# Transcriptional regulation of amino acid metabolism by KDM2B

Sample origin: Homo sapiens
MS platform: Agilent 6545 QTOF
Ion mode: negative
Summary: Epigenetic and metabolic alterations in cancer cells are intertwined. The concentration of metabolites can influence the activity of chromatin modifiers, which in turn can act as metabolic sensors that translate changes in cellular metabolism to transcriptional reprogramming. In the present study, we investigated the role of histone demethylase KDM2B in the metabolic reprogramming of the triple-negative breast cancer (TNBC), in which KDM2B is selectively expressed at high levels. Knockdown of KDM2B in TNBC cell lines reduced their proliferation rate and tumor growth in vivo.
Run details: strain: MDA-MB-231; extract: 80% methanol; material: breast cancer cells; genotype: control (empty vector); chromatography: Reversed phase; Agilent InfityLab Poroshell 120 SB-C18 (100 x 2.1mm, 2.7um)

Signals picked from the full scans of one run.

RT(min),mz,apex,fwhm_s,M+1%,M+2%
1.61,604.9059,4.0e4,6,-,-
1.62,366.0323,3.5e5,3,-,-
1.62,388.0136,3.1e5,2,-,-
1.62,835.0569,2.3e5,3,-,-
1.62,680.1124,1.0e5,3,-,-
1.62,717.1102,6.3e4,6,-,-
1.62,244.0936,4.2e4,3,-,-
1.62,518.0844,3.6e4,3,-,-
1.64,325.0707,3.6e5,5,-,-
1.64,667.1328,3.1e5,6,28,-
1.64,360.0479,2.7e5,4,-,-
1.64,964.2085,2.4e5,2,38,-
1.64,392.0348,2.4e5,6,-,-
1.64,420.0700,2.0e5,3,-,-
1.64,651.1162,1.9e5,7,-,-
1.64,206.0662,1.7e5,5,-,-
1.64,749.1004,1.7e5,9,-,-
1.64,710.0795,1.6e5,9,-,-
1.64,976.2194,1.5e5,3,-,-
1.64,129.0544,5.7e4,21,-,-
1.65,711.1397,3.4e5,6,41,-
1.65,1084.7760,2.8e5,3,90,-
1.65,931.2362,2.4e5,3,66,-
1.65,254.0776,2.2e5,6,-,-
1.65,866.6602,1.9e5,5,-,-
1.65,538.1468,1.6e5,5,-,-
1.65,677.1397,1.2e5,3,-,-
1.65,406.0485,1.1e5,6,-,-
1.65,1086.2765,9.7e4,3,-,-
1.65,961.2241,5.3e4,3,-,-
1.66,629.1559,3.6e5,4,25,-
1.66,260.0705,3.2e5,5,-,-
1.66,320.0551,2.9e5,6,-,-
1.66,370.0556,2.0e5,6,-,-
1.66,305.0879,1.9e5,5,-,-
1.66,952.2347,1.9e5,3,-,-
1.66,936.2426,1.8e5,3,-,-
1.66,733.1122,1.7e5,8,-,-
1.66,321.0627,1.5e5,6,-,-
1.66,791.1033,1.4e5,5,-,-
1.66,661.1463,1.3e5,4,-,-
1.66,1020.2001,1.2e5,4,92,-
1.66,274.1049,1.2e5,7,-,-
1.66,1089.7818,1.1e5,3,111,-
1.66,867.1611,8.4e4,4,-,-
1.66,143.0451,7.7e4,5,-,-
1.66,137.0231,6.5e4,9,-,-
1.67,627.1397,1.8e5,6,-,-
1.67,88.0389,1.4e5,4,-,-
1.67,249.0549,1.4e5,6,-,-
1.67,337.0827,9.9e4,4,-,-
1.67,160.0063,9.3e4,3,-,-
1.67,276.0653,7.9e4,5,-,-
1.67,210.0879,6.5e4,3,-,-
1.68,555.1073,1.1e5,3,-,-
1.68,595.1506,1.0e5,6,-,-
1.68,228.0981,9.8e4,5,-,-
1.68,744.1284,9.7e4,6,-,-
1.68,944.7146,8.8e4,3,160,-
1.68,1110.2481,6.9e4,3,-,-
1.68,815.0756,5.5e4,11,-,-
1.69,662.6038,2.5e5,3,-,-
1.69,158.9243,2.2e5,6,-,-
1.69,419.4451,2.0e5,5,-,-
1.69,752.1338,1.7e5,5,-,-
1.69,969.6870,1.6e5,2,-,-
1.69,485.0231,1.6e5,8,-,-
1.69,1122.7286,1.4e5,3,102,-
1.69,1109.7484,1.3e5,3,-,-
1.69,204.0326,1.2e5,7,-,-
1.69,708.1060,1.1e5,6,-,-
1.69,726.1173,1.0e5,5,-,-
1.69,156.0290,6.7e4,7,-,-
1.69,999.1991,6.4e4,6,-,-
1.70,991.1653,3.6e5,5,48,-
1.70,503.1074,2.1e5,4,-,-
1.70,692.1127,1.3e5,6,-,-
1.70,837.1507,1.0e5,3,-,-
1.70,847.1379,9.6e4,5,-,-
1.70,262.0566,7.4e4,4,-,-
1.72,135.0285,3.3e5,8,-,-
1.72,278.1248,2.5e5,9,-,-
1.72,760.0796,1.5e5,6,-,-
1.72,172.0289,1.4e5,7,-,-
1.72,584.0454,1.2e5,6,40,-
1.72,840.0460,7.4e4,5,-,-
1.72,90.7612,5.0e4,4,-,-
1.73,730.0913,3.1e5,4,25,-
1.73,410.1238,2.1e5,3,-,-
1.73,363.0980,1.8e5,3,-,-
1.73,124.9997,1.7e5,6,-,-
1.73,440.0719,1.6e5,4,-,-
1.73,344.0320,1.6e5,3,-,-
1.73,418.0906,1.6e5,6,-,-
1.73,541.0569,1.3e5,7,-,-
1.73,377.1135,9.9e4,4,-,-
1.73,576.0304,9.6e4,4,-,-
1.73,126.9967,9.3e4,5,-,-
1.73,286.0543,7.5e4,4,-,-
1.73,679.1074,6.7e4,3,-,-
1.73,524.1658,5.1e4,3,-,-
1.73,180.9897,4.9e4,3,-,-
1.74,396.0456,3.0e5,3,-,-
1.74,720.0596,2.2e5,3,24,33
1.74,208.9826,2.2e5,5,-,-
1.74,269.0253,1.5e5,3,-,-
1.74,476.0954,1.4e5,3,-,-
1.74,114.0230,1.3e5,6,-,-
1.74,231.9991,9.0e4,4,-,-
1.74,648.9321,5.2e4,3,-,-
1.74,253.0591,4.4e4,3,-,-
1.75,244.0505,2.5e5,4,-,-
1.75,164.0375,1.6e5,8,-,-
1.75,628.0570,1.6e5,10,-,-
1.75,204.9878,1.1e5,4,-,-
1.75,190.0393,1.0e5,5,-,-
1.75,413.0803,1.0e5,4,-,-
1.75,474.1044,8.9e4,3,-,-
1.75,732.0602,5.4e4,3,-,-
1.75,226.9700,4.6e4,4,-,-
1.75,469.0027,3.9e4,6,-,-
1.76,256.0939,2.3e5,5,-,-
1.76,542.0673,2.1e5,4,30,-
1.76,854.1295,1.6e5,4,35,-
1.76,325.0152,1.2e5,5,-,-
1.76,424.9776,1.0e5,10,-,-
1.76,262.0387,7.7e4,4,-,-
1.76,564.0488,7.3e4,2,-,-
1.76,431.0919,7.1e4,5,-,-
1.76,168.9881,6.6e4,7,-,-
1.76,422.9981,6.3e4,6,-,-
1.76,876.1094,6.3e4,4,-,-
1.76,618.0632,5.2e4,2,-,-
1.76,285.0703,4.0e4,4,-,-
1.77,310.9786,3.1e5,6,9,-
1.77,249.0913,2.1e5,4,-,-
1.77,361.0383,1.5e5,3,-,-
1.77,359.0483,1.5e5,4,-,-
1.77,291.0530,1.2e5,5,-,-
1.77,224.9988,8.0e4,6,-,-
1.77,363.0347,6.6e4,3,-,-
1.77,884.0657,6.5e4,5,-,-
1.77,380.1128,5.8e4,5,-,-
1.77,383.0213,5.5e4,3,-,-
1.77,264.9519,5.1e4,6,-,-
1.77,277.0374,4.9e4,6,-,-
1.77,403.1944,4.6e4,4,-,-
1.77,604.0701,3.7e4,6,-,-
1.79,368.9628,3.6e5,5,-,-
1.79,427.0101,3.2e5,4,14,-
1.79,408.0111,2.3e5,5,16,-
1.79,390.9443,1.7e5,6,-,-
1.79,203.0485,1.7e5,4,-,-
1.79,719.9986,1.2e5,4,-,-
1.79,293.0322,1.1e5,6,-,-
1.79,332.9608,8.9e4,6,-,-
1.79,448.9925,7.8e4,4,-,-
1.79,185.0560,6.1e4,4,-,-
1.79,625.9470,5.6e4,9,-,-
1.79,381.0300,5.3e4,4,-,-
1.79,328.9187,4.5e4,6,-,-
1.79,656.0263,4.4e4,5,-,-
1.79,318.1307,4.2e4,4,-,-
1.79,629.0601,4.0e4,7,-,-
1.79,741.9814,3.9e4,3,-,-
1.79,576.9104,3.8e4,21,-,-
1.80,213.0011,3.5e5,6,-,-
1.80,216.0190,2.8e5,6,-,-
1.80,347.1101,1.9e5,7,-,-
1.80,275.0220,1.7e5,6,-,-
1.80,261.0229,1.2e5,6,-,-
1.80,342.0760,8.7e4,4,-,-
1.80,412.9270,6.1e4,4,-,-
1.80,274.0253,4.8e4,4,-,-
1.80,421.0026,4.4e4,4,-,-
1.80,524.9864,3.8e4,4,-,-
1.81,280.9888,2.3e5,6,12,-
1.81,364.0829,1.3e5,3,-,-
1.81,116.9271,1.2e5,18,-,-
1.81,263.0214,6.0e4,5,-,-
1.81,348.9763,4.7e4,6,-,-
1.81,265.0865,4.4e4,4,-,-
1.81,308.9342,4.3e4,5,-,-
1.82,529.1233,3.2e5,5,25,-
1.82,463.9995,8.8e4,11,-,-
1.82,551.1053,6.1e4,4,-,-
1.82,503.9593,5.6e4,17,-,-
1.82,499.9751,5.2e4,9,-,-
1.82,444.0220,5.0e4,7,-,-
1.82,319.1148,4.6e4,7,-,-
1.83,289.0673,2.6e5,4,-,-
1.83,243.0622,2.0e5,5,-,-
1.83,295.0965,1.7e5,4,12,-
1.83,434.1345,1.4e5,4,27,-
1.83,180.9721,7.7e4,8,-,-
1.83,682.1394,7.0e4,4,27,-
1.83,549.9526,6.1e4,9,-,-
1.83,228.0637,5.4e4,13,-,-
1.83,585.9287,5.4e4,9,-,-
1.83,256.8764,4.3e4,8,-,-
